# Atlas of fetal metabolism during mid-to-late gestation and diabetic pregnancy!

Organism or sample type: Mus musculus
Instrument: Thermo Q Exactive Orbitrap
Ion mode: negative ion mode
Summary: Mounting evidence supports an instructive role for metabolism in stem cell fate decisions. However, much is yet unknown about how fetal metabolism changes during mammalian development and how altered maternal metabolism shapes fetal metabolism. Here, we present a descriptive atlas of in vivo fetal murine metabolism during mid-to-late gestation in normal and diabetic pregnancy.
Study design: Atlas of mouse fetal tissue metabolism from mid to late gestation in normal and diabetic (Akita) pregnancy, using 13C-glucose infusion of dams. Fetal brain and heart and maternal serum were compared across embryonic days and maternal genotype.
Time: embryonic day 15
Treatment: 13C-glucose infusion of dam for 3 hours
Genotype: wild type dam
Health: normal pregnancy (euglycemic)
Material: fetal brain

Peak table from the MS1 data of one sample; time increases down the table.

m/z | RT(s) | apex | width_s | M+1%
391.1782 | 782 | 8.2e4 | 20 | 13
301.0494 | 782 | 8.0e4 | 36 | -
178.0583 | 782 | 7.8e4 | 30 | -
174.1004 | 782 | 7.3e4 | 30 | -
213.0830 | 782 | 7.0e4 | 30 | -
229.0606 | 782 | 6.6e4 | 30 | -
521.3253 | 782 | 4.8e4 | 20 | 30
362.1464 | 782 | 4.1e4 | 33 | -
211.0589 | 782 | 4.1e4 | 30 | -
251.0930 | 782 | 2.4e4 | 30 | -
391.1656 | 782 | 2.0e4 | 23 | -
407.0471 | 782 | 2.0e4 | 26 | -
475.1608 | 782 | 2.0e4 | 23 | -
543.3088 | 782 | 1.9e4 | 13 | -
565.2908 | 782 | 1.9e4 | 13 | -
385.1595 | 782 | 1.6e4 | 16 | -
329.0701 | 782 | 1.4e4 | 26 | -
558.3012 | 782 | 1.4e4 | 16 | -
222.0833 | 782 | 1.3e4 | 26 | -
279.0676 | 785 | 9.2e4 | 33 | 9
257.0857 | 785 | 7.1e4 | 33 | -
253.0755 | 785 | 5.2e4 | 30 | -
173.1293 | 785 | 4.6e4 | 16 | -
295.0323 | 785 | 4.3e4 | 33 | -
341.0417 | 785 | 1.6e4 | 33 | -
175.0233 | 785 | 1.3e4 | 155 | -
234.9201 | 785 | 1.3e4 | 92 | -
173.9560 | 789 | 1.2e5 | 159 | 14
335.0248 | 789 | 2.5e4 | 33 | -
319.0474 | 789 | 2.5e4 | 36 | -
173.0440 | 789 | 2.3e4 | 40 | -
251.0516 | 789 | 1.9e4 | 30 | -
337.0259 | 789 | 1.8e4 | 30 | -
155.9454 | 789 | 1.5e4 | 166 | -
182.9547 | 792 | 8.3e4 | 265 | -
174.9533 | 792 | 7.7e4 | 197 | -
182.8983 | 792 | 4.8e4 | 23 | -
317.8727 | 792 | 2.1e4 | 23 | -
184.8949 | 792 | 1.7e4 | 40 | -
232.9235 | 795 | 1.2e5 | 151 | -
94.9914 | 799 | 2.0e5 | 23 | -
310.9009 | 802 | 1.9e4 | 135 | -
236.9203 | 805 | 1.3e4 | 223 | -
449.1031 | 809 | 1.4e5 | 20 | 25
182.9372 | 809 | 8.9e4 | 38 | -
182.8964 | 809 | 7.4e4 | 20 | -
224.0477 | 809 | 3.6e4 | 20 | -
220.9350 | 809 | 2.9e4 | 294 | -
471.0850 | 809 | 2.6e4 | 17 | -
94.9544 | 809 | 1.6e4 | 202 | -
158.9425 | 812 | 5.7e4 | 315 | -
184.9336 | 812 | 2.8e4 | 37 | -
233.9230 | 812 | 1.9e4 | 138 | -
209.1006 | 815 | 9.2e4 | 27 | -
136.9605 | 815 | 2.9e4 | 238 | -
249.0934 | 815 | 2.4e4 | 24 | -
192.9181 | 815 | 2.2e4 | 246 | -
315.0649 | 815 | 1.7e4 | 24 | -
293.0833 | 815 | 1.6e4 | 24 | -
320.8946 | 815 | 1.5e4 | 198 | -
307.0777 | 815 | 1.4e4 | 24 | -
286.0121 | 819 | 2.1e4 | 180 | -
196.9273 | 819 | 2.0e4 | 177 | -
182.8986 | 822 | 5.0e4 | 21 | -
118.9499 | 822 | 4.5e4 | 238 | -
194.9387 | 822 | 2.5e4 | 264 | -
136.9480 | 826 | 2.3e4 | 269 | -
185.0262 | 826 | 2.1e4 | 109 | -
95.0034 | 826 | 1.5e4 | 103 | -
182.9301 | 829 | 3.6e4 | 73 | -
300.8524 | 829 | 1.9e4 | 28 | -
180.9508 | 829 | 1.4e4 | 228 | -
240.8949 | 829 | 1.4e4 | 21 | -
260.8727 | 833 | 1.7e5 | 25 | -
118.9406 | 833 | 9.5e4 | 28 | -
183.0295 | 833 | 6.2e4 | 28 | -
282.8545 | 833 | 5.6e4 | 28 | -
152.9254 | 833 | 2.1e4 | 197 | -
322.8468 | 833 | 2.1e4 | 25 | -
378.8420 | 833 | 2.1e4 | 32 | -
358.8491 | 833 | 2.0e4 | 21 | -
276.8464 | 833 | 1.6e4 | 21 | -
138.9307 | 833 | 1.4e4 | 21 | -
380.8308 | 833 | 1.4e4 | 42 | -
183.0274 | 836 | 6.6e4 | 63 | -
94.9688 | 836 | 2.1e4 | 107 | -
471.9598 | 836 | 1.6e4 | 21 | -
182.9813 | 836 | 1.5e4 | 61 | -
208.9334 | 840 | 2.2e4 | 132 | -
123.9449 | 840 | 1.8e4 | 99 | -
298.9123 | 843 | 3.3e4 | 280 | -
94.9698 | 847 | 1.5e4 | 39 | -
358.8364 | 850 | 3.0e4 | 46 | -
408.8993 | 850 | 1.8e4 | 189 | -
484.8775 | 850 | 1.5e4 | 74 | -
158.9238 | 854 | 1.8e5 | 25 | -
340.8384 | 854 | 1.3e5 | 28 | -
362.8207 | 854 | 4.6e4 | 25 | -
174.9455 | 854 | 4.1e4 | 151 | -
178.9138 | 854 | 3.1e4 | 25 | -
325.1830 | 854 | 2.3e4 | 517 | -
388.8903 | 854 | 1.8e4 | 217 | -
172.0965 | 854 | 1.3e4 | 308 | -
384.8027 | 858 | 1.6e4 | 25 | -
380.8184 | 858 | 1.6e4 | 35 | -
186.9029 | 858 | 1.5e4 | 18 | -
320.8609 | 858 | 1.3e4 | 25 | -
551.9255 | 861 | 1.3e4 | 28 | -
311.1676 | 864 | 3.1e4 | 379 | -
184.9529 | 868 | 1.5e4 | 21 | -
79.9554 | 871 | 1.3e4 | 318 | -
416.8315 | 879 | 1.6e4 | 199 | -
313.9297 | 879 | 1.5e4 | 175 | -
189.9572 | 879 | 1.4e4 | 285 | -
152.9696 | 879 | 1.3e4 | 247 | -
250.0356 | 882 | 6.7e4 | 318 | -
182.9469 | 882 | 2.5e4 | 24 | -
182.9795 | 882 | 2.2e4 | 70 | -
182.8971 | 885 | 6.8e4 | 63 | -
184.9366 | 885 | 1.9e4 | 105 | -
420.8048 | 885 | 1.5e4 | 21 | -
398.8226 | 889 | 7.7e4 | 25 | -
184.9864 | 889 | 2.8e4 | 39 | -
209.8917 | 889 | 2.4e4 | 25 | -
198.9074 | 889 | 2.0e4 | 21 | -
206.0454 | 893 | 8.0e4 | 318 | -
297.1518 | 896 | 1.5e4 | 329 | -
182.9461 | 907 | 2.3e4 | 85 | -
258.8906 | 907 | 1.4e4 | 264 | -
182.9559 | 910 | 8.3e4 | 165 | -
176.9406 | 910 | 3.2e4 | 292 | -
280.9041 | 910 | 1.8e4 | 282 | -
183.0296 | 914 | 6.6e4 | 25 | -
185.0277 | 914 | 2.1e4 | 25 | -
95.0034 | 914 | 1.7e4 | 101 | -
105.9343 | 917 | 2.1e4 | 224 | -
214.9325 | 917 | 1.4e4 | 268 | -
196.9020 | 917 | 1.3e4 | 63 | -
182.9873 | 921 | 6.9e4 | 67 | -
94.9689 | 921 | 1.9e4 | 81 | -
235.9524 | 924 | 7.1e4 | 199 | -
182.9296 | 924 | 3.6e4 | 21 | -
305.9931 | 924 | 1.3e4 | 281 | -
234.9313 | 928 | 1.6e4 | 272 | -
158.9745 | 931 | 2.1e4 | 292 | -
238.9474 | 931 | 1.3e4 | 258 | -
140.9640 | 935 | 1.1e5 | 295 | -
74.9923 | 935 | 5.6e4 | 465 | -
232.9358 | 935 | 1.3e4 | 213 | -
182.8978 | 938 | 6.7e4 | 11 | -
430.8717 | 938 | 1.5e4 | 226 | -
184.8927 | 942 | 2.3e4 | 102 | -
156.9416 | 945 | 1.3e5 | 299 | -
268.0702 | 945 | 2.5e4 | 260 | -
182.8958 | 949 | 6.1e4 | 67 | -
212.9492 | 949 | 1.7e4 | 199 | -
188.9532 | 952 | 1.3e4 | 272 | -
392.8618 | 956 | 3.9e4 | 202 | -
142.9616 | 956 | 1.7e4 | 305 | -
406.9007 | 959 | 1.4e5 | 216 | -
314.8848 | 959 | 1.1e5 | 227 | -
183.0274 | 959 | 7.7e4 | 66 | -
414.8435 | 959 | 3.3e4 | 217 | 27
251.9462 | 959 | 2.8e4 | 206 | -
184.9889 | 959 | 2.4e4 | 52 | -
132.9827 | 959 | 1.5e4 | 251 | -
141.9648 | 959 | 1.3e4 | 299 | -
372.9133 | 959 | 1.3e4 | 227 | -
350.8931 | 959 | 1.3e4 | 227 | -
252.9429 | 963 | 2.3e4 | 217 | -
172.9158 | 966 | 1.5e4 | 267 | -
292.9152 | 966 | 1.4e4 | 160 | -
94.9689 | 970 | 1.8e4 | 31 | -
270.8920 | 970 | 1.4e4 | 164 | -
182.9361 | 973 | 8.5e4 | 31 | -
182.9869 | 973 | 6.4e4 | 17 | -
184.9329 | 973 | 2.7e4 | 52 | -
152.9820 | 973 | 2.0e4 | 171 | -
148.9603 | 973 | 1.9e4 | 261 | -
238.8902 | 973 | 1.9e4 | 41 | -
316.8810 | 973 | 1.3e4 | 189 | -
272.9157 | 973 | 1.3e4 | 143 | -
328.9237 | 977 | 2.2e5 | 224 | 16
407.9002 | 980 | 2.8e4 | 227 | -
288.8941 | 980 | 2.1e4 | 223 | -
436.8248 | 980 | 1.3e4 | 234 | -
372.8748 | 984 | 2.6e4 | 178 | -
154.9582 | 990 | 5.7e4 | 223 | -
232.9484 | 990 | 1.7e4 | 142 | -
182.9794 | 994 | 2.7e4 | 34 | -
154.9707 | 994 | 2.6e4 | 174 | -
182.9266 | 994 | 1.5e4 | 38 | -
388.8525 | 994 | 1.4e4 | 185 | -
394.8581 | 994 | 1.3e4 | 206 | -
330.9207 | 997 | 2.2e4 | 182 | -
315.8842 | 997 | 1.8e4 | 241 | -
184.8951 | 997 | 1.4e4 | 62 | -
165.9418 | 997 | 1.4e4 | 288 | -
354.9026 | 997 | 1.3e4 | 136 | -
348.8599 | 1001 | 1.4e4 | 153 | -
